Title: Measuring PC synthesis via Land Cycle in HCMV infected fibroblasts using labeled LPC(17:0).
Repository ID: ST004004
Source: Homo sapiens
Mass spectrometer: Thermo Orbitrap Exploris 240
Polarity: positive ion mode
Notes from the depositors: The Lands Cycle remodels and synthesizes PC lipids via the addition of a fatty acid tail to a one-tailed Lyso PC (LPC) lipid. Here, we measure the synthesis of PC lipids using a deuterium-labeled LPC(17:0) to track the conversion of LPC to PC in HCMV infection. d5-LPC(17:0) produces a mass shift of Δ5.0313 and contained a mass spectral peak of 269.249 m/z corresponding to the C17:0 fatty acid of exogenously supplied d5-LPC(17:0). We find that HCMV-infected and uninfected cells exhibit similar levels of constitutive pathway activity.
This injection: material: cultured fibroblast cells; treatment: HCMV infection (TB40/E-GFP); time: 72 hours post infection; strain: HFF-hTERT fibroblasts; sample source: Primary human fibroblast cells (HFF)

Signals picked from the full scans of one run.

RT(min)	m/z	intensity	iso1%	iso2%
12.94	1345.147	1.9e5	96	-
12.94	961.818	1.4e5	74	-
12.94	1429.240	7.3e4	91	-
12.94	998.910	7.0e4	-	-
12.94	979.851	5.3e4	-	-
12.94	1350.102	5.2e4	-	-
12.94	579.535	5.1e4	-	-
12.96	885.787	6.4e5	64	18
12.96	209.117	5.4e5	-	-
12.96	798.711	2.6e5	64	19
12.96	901.761	1.2e5	87	-
12.96	665.569	5.7e4	-	-
12.97	882.806	1.5e5	75	-
12.97	803.667	1.0e5	63	-
12.98	1347.160	2.2e5	-	-
12.98	1042.963	8.9e4	-	-
12.98	1431.253	7.6e4	61	-
12.98	838.785	5.3e4	-	-
13.01	715.636	2.8e5	60	-
13.01	710.680	1.9e5	49	-
13.01	794.774	1.8e5	61	-
13.01	752.727	6.9e4	-	-
13.01	543.430	4.9e4	-	-
13.03	976.925	3.6e5	77	37
13.03	948.895	2.4e5	73	-
13.03	1348.165	1.4e5	46	-
13.03	1352.114	5.0e4	81	-
13.04	911.802	6.4e5	73	21
13.04	769.625	3.7e5	51	14
13.04	818.774	3.4e5	65	21
13.04	790.743	2.7e5	61	-
13.04	775.706	1.4e5	-	-
13.04	927.776	1.4e5	65	-
13.04	804.758	9.6e4	63	-
13.04	830.774	6.9e4	66	-
13.07	1017.286	1.3e5	153	-
13.07	1067.977	8.9e4	-	-
13.08	1066.973	7.6e4	-	-
13.09	1016.957	6.6e5	90	24
13.09	937.818	2.4e5	70	31
